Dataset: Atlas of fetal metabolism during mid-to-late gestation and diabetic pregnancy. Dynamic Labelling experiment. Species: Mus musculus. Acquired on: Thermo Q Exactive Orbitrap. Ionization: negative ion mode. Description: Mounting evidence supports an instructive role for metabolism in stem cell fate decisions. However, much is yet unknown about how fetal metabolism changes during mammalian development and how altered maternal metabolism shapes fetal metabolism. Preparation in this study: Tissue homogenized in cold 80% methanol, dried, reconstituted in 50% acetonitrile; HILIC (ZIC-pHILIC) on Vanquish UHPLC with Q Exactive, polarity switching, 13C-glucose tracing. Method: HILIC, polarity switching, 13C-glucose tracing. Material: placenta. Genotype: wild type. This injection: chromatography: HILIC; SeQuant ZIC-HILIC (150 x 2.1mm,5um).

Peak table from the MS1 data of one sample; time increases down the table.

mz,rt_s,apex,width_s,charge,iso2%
303.032,474,2.7e4,13,-,-
78.965,474,2.4e4,55,-,-
538.001,474,2.3e4,13,-,-
243.061,477,2.4e5,16,-,-
204.050,477,2.3e5,16,-,-
306.076,477,1.9e5,19,-,-
405.064,477,1.2e5,13,-,-
556.163,477,1.1e5,13,-,-
425.136,477,9.2e4,13,-,-
418.101,477,9.0e4,13,-,-
146.036,477,8.8e4,13,-,-
469.088,477,8.5e4,13,-,-
184.000,477,6.8e4,16,-,-
140.011,477,6.4e4,13,-,-
152.001,477,6.3e4,19,-,-
295.092,477,5.8e4,13,-,-
152.994,477,5.1e4,16,-,-
441.099,477,4.7e4,9,-,-
156.065,477,3.5e4,103,-,-
142.997,477,2.4e4,16,-,-
177.091,477,2.1e4,35,-,-
337.062,480,2.2e5,16,1,27
291.083,480,2.1e5,9,-,-
150.058,480,2.0e5,13,1,-
488.161,480,1.8e5,16,1,-
302.002,480,1.7e5,13,-,-
147.042,480,1.4e5,13,-,-
281.983,480,1.2e5,13,-,-
263.124,480,1.1e5,13,-,-
323.109,480,1.0e5,19,-,-
357.133,480,9.5e4,16,-,-
359.044,480,9.5e4,13,-,-
105.065,480,8.5e4,16,-,-
248.077,480,8.4e4,16,-,-
372.970,480,6.2e4,19,-,-
200.055,480,6.1e4,19,-,-
250.019,480,5.4e4,16,-,-
327.996,480,5.1e4,13,-,-
132.047,480,4.1e4,13,-,-
278.051,480,3.4e4,22,-,-
443.139,480,2.9e4,54,-,-
379.114,480,2.9e4,13,-,-
215.046,480,2.6e4,29,-,-
331.071,480,2.2e4,13,-,-
114.018,483,1.9e5,9,-,-
244.959,483,1.7e5,13,-,-
322.072,483,1.7e5,13,-,-
183.970,483,1.1e5,13,-,-
304.114,483,9.5e4,13,-,-
208.019,483,8.8e4,19,-,-
99.924,483,7.6e4,13,-,-
286.081,483,7.2e4,26,-,-
245.970,483,6.3e4,13,-,-
329.029,483,5.9e4,16,-,-
390.980,483,5.8e4,48,-,-
287.986,483,5.4e4,13,-,-
196.069,483,4.1e4,16,-,-
292.935,483,3.5e4,13,-,-
353.059,483,3.3e4,16,-,-
533.134,483,3.0e4,19,-,-
336.060,483,2.6e4,13,-,-
294.051,487,1.7e5,13,-,-
272.883,487,1.6e5,22,-,-
266.004,487,1.5e5,13,-,-
192.022,487,7.1e4,42,-,-
213.016,487,6.9e4,19,-,-
185.056,487,4.4e4,22,-,-
294.992,487,4.3e4,67,-,-
304.078,487,4.3e4,22,-,-
423.029,487,4.1e4,16,-,-
216.134,487,3.6e4,16,-,-
157.060,487,3.5e4,67,-,-
301.965,487,3.4e4,16,-,-
242.043,487,2.4e4,13,-,-
244.022,487,1.9e4,19,-,-
71.012,490,7.9e4,32,-,-
169.061,490,7.1e4,28,-,-
315.095,490,7.0e4,13,-,-
474.145,490,6.9e4,16,1,-
177.050,490,6.0e4,13,-,-
221.066,490,5.1e4,28,-,-
95.960,490,4.9e4,19,-,-
139.050,490,4.8e4,28,-,-
410.097,490,4.6e4,19,-,-
182.042,490,3.8e4,16,-,-
203.048,490,3.3e4,32,-,-
272.088,490,2.5e4,41,-,-
201.050,490,2.3e4,19,-,-
305.079,490,2.1e4,16,-,-
123.055,490,1.4e4,16,-,-
288.052,493,2.1e5,13,-,-
337.077,493,2.0e5,16,1,-
272.053,493,2.0e5,16,1,-
122.984,493,1.7e5,19,-,-
329.059,493,1.7e5,13,-,-
289.056,493,1.5e5,13,-,-
183.040,493,1.5e5,25,1,-
343.090,493,1.4e5,16,-,-
250.049,493,1.1e5,28,-,-
168.042,493,1.0e5,19,-,-
132.034,493,9.5e4,16,-,-
196.022,493,8.7e4,16,-,-
480.182,493,8.5e4,13,-,-
152.011,493,7.8e4,19,-,-
175.037,493,7.6e4,13,-,-
316.114,493,7.1e4,16,-,-
195.040,493,6.8e4,25,-,-
520.143,493,6.0e4,13,-,-
142.050,493,5.8e4,22,-,-
309.031,493,5.2e4,13,-,-
213.051,493,5.2e4,38,-,-
133.026,493,5.0e4,13,-,-
382.099,493,4.9e4,16,-,-
283.104,493,4.8e4,16,-,-
343.117,493,4.7e4,13,-,-
169.985,493,4.1e4,16,-,-
186.050,493,3.4e4,19,-,-
132.022,493,3.2e4,16,-,-
125.071,493,3.0e4,13,-,-
243.048,493,2.9e4,16,-,-
236.003,493,2.8e4,13,-,-
150.038,493,2.5e4,13,-,-
173.092,493,2.5e4,19,-,-
132.037,493,2.3e4,13,-,-
229.028,493,2.1e4,13,-,-
178.053,493,1.8e4,16,-,-
145.097,493,1.7e4,13,-,-
134.893,496,2.0e5,22,-,-
428.056,496,1.6e5,13,-,-
132.024,496,9.2e4,19,-,-
194.004,496,9.1e4,16,-,-
260.023,496,8.6e4,22,-,-
174.046,496,6.0e4,19,-,-
132.033,496,5.5e4,19,-,-
456.103,496,4.2e4,13,-,-
299.986,496,3.8e4,13,-,-
118.950,496,3.6e4,26,-,-
349.119,496,2.7e4,19,-,-
356.106,496,2.7e4,13,-,-
180.951,496,2.6e4,16,-,-
279.026,496,2.2e4,13,-,-
281.267,496,1.9e4,35,-,-
136.961,496,1.9e4,19,-,-
261.067,496,1.8e4,26,-,-
209.029,499,1.9e5,35,-,-
217.082,499,1.3e5,19,-,-
306.049,499,3.7e4,16,-,-
484.125,499,3.6e4,13,-,-
348.140,499,3.3e4,13,-,-
454.988,499,3.0e4,13,-,-
268.085,499,2.9e4,13,-,-
259.976,499,2.8e4,13,-,-
286.013,499,1.9e4,16,-,-
185.117,499,1.7e4,75,-,-
348.038,499,1.6e4,13,-,-
94.982,499,1.6e4,32,-,-
426.161,502,6.4e4,13,-,-
308.098,502,5.8e4,19,-,-
273.022,502,5.1e4,13,-,-
378.025,502,3.2e4,13,-,-
244.033,502,3.2e4,19,-,-
176.055,502,2.8e4,13,-,-
152.979,502,2.6e4,19,-,-
257.924,502,2.4e4,26,-,-
269.089,502,2.2e4,13,-,-
280.103,506,2.3e5,16,-,-
154.946,506,2.1e5,23,-,-
224.022,506,1.5e5,16,-,-
150.993,506,1.2e5,19,-,-
192.987,506,1.2e5,16,-,-
316.034,506,1.1e5,26,-,-
198.053,506,8.8e4,19,-,-
198.953,506,8.3e4,87,-,-
211.999,506,7.0e4,16,-,-
247.093,506,6.3e4,13,-,-
296.037,506,5.8e4,13,-,-
302.996,506,5.6e4,19,-,-
363.982,506,5.3e4,13,-,-
324.977,506,4.7e4,16,-,-
249.984,506,3.9e4,13,-,-
328.924,506,2.6e4,32,-,-
188.938,506,2.6e4,26,-,-
182.012,506,2.3e4,13,-,-
134.972,506,2.3e4,19,-,-
144.029,506,2.2e4,13,-,-
155.946,506,2.2e4,16,-,-
259.920,506,2.0e4,16,-,-
215.066,506,1.9e4,19,-,-
312.010,506,1.5e4,13,-,-
210.931,506,1.5e4,13,-,-
248.983,509,1.2e5,13,-,-
211.000,509,1.2e5,23,-,-
212.962,509,1.1e5,13,-,-
258.920,509,8.9e4,32,-,-
326.960,509,7.6e4,13,-,-
146.027,509,6.2e4,16,-,-
84.044,509,5.7e4,13,-,-
232.924,509,5.6e4,35,-,-
206.046,509,5.1e4,36,-,-
670.165,509,5.0e4,13,-,-
192.013,509,4.1e4,13,-,-
208.934,509,4.0e4,13,-,-
215.046,509,3.9e4,29,-,-
220.935,509,3.5e4,29,-,-
140.977,509,3.4e4,36,-,-
280.902,509,3.3e4,23,-,-
173.956,509,3.0e4,19,-,-
162.959,509,2.9e4,13,-,-
197.957,509,2.1e4,36,-,-
335.901,509,1.7e4,13,-,-
116.958,509,1.7e4,32,-,-
358.880,509,1.7e4,13,-,-
203.066,512,1.9e5,13,-,-
122.023,512,1.2e5,16,-,-
416.025,512,1.1e5,13,-,-
166.013,512,7.5e4,13,-,-
336.898,512,6.2e4,23,-,-
122.966,512,5.6e4,32,-,-
276.931,512,3.6e4,29,-,-
298.913,512,3.3e4,26,-,-
406.901,512,2.9e4,26,-,-
194.939,512,2.7e4,26,-,-
204.912,512,2.2e4,13,-,-
261.028,512,1.8e4,13,-,-
134.864,512,1.6e4,13,-,-
401.005,516,2.1e5,17,-,-
345.010,516,1.3e5,13,-,-
207.050,516,7.2e4,17,-,-
337.055,516,6.7e4,13,-,-
161.008,516,5.6e4,13,-,-
366.992,516,5.6e4,16,-,-
132.866,516,2.4e4,42,-,-
448.112,519,2.3e5,26,1,-
251.003,519,2.2e5,16,-,-
232.010,519,2.1e5,16,-,-
253.049,519,1.9e5,13,-,-
253.013,519,1.2e5,13,-,-
103.039,519,1.1e5,16,-,-
229.082,519,1.1e5,20,-,-
171.999,519,1.1e5,16,-,-
469.985,519,1.0e5,13,-,-
324.945,519,8.2e4,13,-,-
327.984,519,7.4e4,16,-,-
313.043,519,6.3e4,13,-,-
250.007,519,5.9e4,16,-,-
279.035,519,5.1e4,13,-,-
746.283,519,5.0e4,17,-,-
650.036,522,2.1e5,13,1,-
503.998,522,2.1e5,16,-,-
346.055,522,1.7e5,20,-,-
710.047,522,1.5e5,13,-,-
246.967,522,1.2e5,16,-,-
111.019,522,1.1e5,20,-,-
494.046,522,1.1e5,13,-,-
73.028,522,1.1e5,16,-,-
644.028,522,9.5e4,13,-,-
538.029,522,9.4e4,13,-,-
631.065,522,8.8e4,13,-,-
151.519,522,8.6e4,13,-,-
174.946,522,8.5e4,20,-,-
96.976,522,7.8e4,1258,-,-
632.069,522,5.9e4,13,-,-
839.142,522,5.8e4,13,-,-
228.957,522,4.1e4,13,-,-
431.037,522,3.2e4,13,-,-
311.168,522,2.7e4,53,-,-
155.070,522,1.7e4,30,-,-
286.033,526,1.9e5,13,-,-
272.883,526,1.5e5,13,-,-
635.120,526,1.4e5,13,-,-
195.905,526,1.1e5,13,-,-
291.083,526,8.5e4,43,-,-
427.041,526,8.3e4,13,-,-
404.059,526,8.0e4,13,-,-
290.088,526,6.8e4,13,-,-
214.048,526,6.2e4,16,-,-
242.043,526,6.0e4,13,-,-
223.045,526,2.8e4,13,-,-
461.159,526,2.6e4,99,-,-
125.899,526,2.4e4,85,-,-
268.013,526,2.3e4,20,-,-
152.070,526,1.9e4,29,-,-
190.035,529,2.2e5,13,-,-
240.017,529,2.1e5,13,-,-
201.037,529,1.6e5,13,-,-
171.040,529,1.3e5,23,-,-
292.067,529,1.3e5,17,-,-
313.171,529,1.2e5,20,-,-
589.022,529,1.1e5,10,-,-
248.077,529,1.0e5,17,-,-
236.077,529,9.7e4,13,-,-
265.147,529,9.1e4,36,-,-
220.082,529,7.8e4,17,-,-
396.114,529,7.5e4,17,-,-
284.008,529,7.4e4,16,-,-
405.100,529,6.4e4,16,-,-
167.996,529,4.9e4,13,-,-
374.985,529,4.8e4,13,-,-
425.129,529,4.8e4,26,-,-
221.066,529,4.6e4,23,-,-
277.184,529,4.5e4,40,-,-
270.028,529,3.8e4,29,-,-
291.199,529,3.5e4,40,-,-
443.139,529,2.4e4,16,-,-
325.183,529,2.1e4,29,-,-
180.032,529,2.0e4,46,-,-
239.033,532,2.3e5,17,-,-
146.045,532,2.0e5,19,-,-
438.983,532,1.5e5,13,-,-
113.023,532,1.3e5,20,-,-
503.160,532,1.3e5,26,1,-
215.032,532,1.2e5,13,-,-
270.968,532,1.2e5,16,-,-
266.087,532,1.1e5,19,-,-
306.988,532,1.0e5,16,-,-
102.026,532,1.0e5,13,-,-
212.022,532,9.8e4,13,-,-
232.021,532,9.5e4,13,-,-
406.037,532,9.2e4,10,-,-
138.979,532,8.7e4,19,-,-
204.050,532,7.8e4,16,-,-
125.023,532,7.7e4,20,-,-
140.015,532,7.5e4,16,-,-
166.017,532,7.0e4,20,-,-
160.024,532,6.3e4,16,-,-
131.034,532,6.3e4,23,-,-
392.012,532,5.5e4,16,-,-
448.169,532,5.4e4,13,-,-
460.152,532,5.3e4,19,-,-
163.023,532,5.2e4,33,-,-
177.039,532,5.1e4,20,-,-
324.994,532,5.1e4,13,-,-
234.061,532,4.9e4,23,-,-
329.055,532,4.9e4,19,-,-
159.029,532,4.8e4,23,-,-
346.976,532,4.8e4,16,-,-
384.965,532,4.3e4,16,-,-
189.003,532,4.1e4,20,-,-
215.055,532,4.0e4,56,-,-
140.985,532,2.7e4,40,-,-
170.100,532,2.5e4,98,-,-
133.031,532,2.5e4,27,-,-
97.028,532,2.3e4,68,-,-
246.025,532,2.1e4,13,-,-
305.215,532,2.1e4,30,-,-
260.088,535,2.3e5,19,-,-
219.977,535,2.3e5,16,-,-
467.090,535,2.0e5,16,-,-
201.051,535,1.7e5,13,-,-
241.959,535,1.7e5,16,-,-
341.108,535,1.6e5,30,1,-
607.032,535,1.6e5,13,-,-
563.067,535,1.3e5,26,-,-
318.986,535,1.3e5,16,-,-
355.932,535,1.2e5,16,-,-
485.987,535,9.9e4,13,-,-
315.021,535,8.5e4,30,1,-
514.099,535,8.0e4,16,-,-
373.943,535,7.9e4,16,-,-
383.119,535,7.7e4,23,-,-
296.965,535,7.5e4,16,-,-
276.083,535,6.6e4,13,-,-
380.989,535,6.3e4,16,-,-
807.180,535,5.5e4,13,-,-
218.987,535,5.3e4,13,-,-
194.996,535,5.3e4,20,-,-
141.008,535,5.2e4,16,-,-
297.963,535,4.8e4,13,-,-
103.002,535,4.6e4,19,-,-
316.014,535,4.3e4,30,-,-
487.995,535,4.2e4,20,-,-
219.985,535,3.9e4,13,-,-
331.071,535,3.0e4,16,-,-
359.006,535,2.8e4,30,-,-
605.192,535,2.8e4,52,-,-
172.991,535,2.6e4,40,-,-
215.066,535,2.5e4,13,-,-
124.039,535,2.1e4,224,-,-
229.071,535,2.0e4,37,-,-
161.992,538,1.9e5,23,-,-
263.941,538,1.1e5,20,-,-
407.106,538,8.5e4,13,-,-
350.049,538,8.2e4,13,-,-
231.026,538,6.7e4,13,-,-
180.003,538,6.6e4,20,-,-
201.985,538,6.2e4,20,-,-
313.976,538,4.8e4,13,-,-
321.962,538,4.2e4,20,-,-
323.061,538,3.7e4,13,-,-
399.939,538,3.6e4,16,-,-
391.954,538,3.2e4,13,-,-
239.970,538,2.6e4,19,-,-
187.060,538,2.1e4,68,-,-
261.007,542,1.9e5,23,1,-
400.988,542,1.9e5,10,-,-
302.064,542,1.2e5,16,-,-
622.067,542,1.2e5,16,-,-
145.061,542,1.1e5,20,-,-
246.072,542,7.6e4,13,-,-
415.102,542,6.2e4,16,-,-
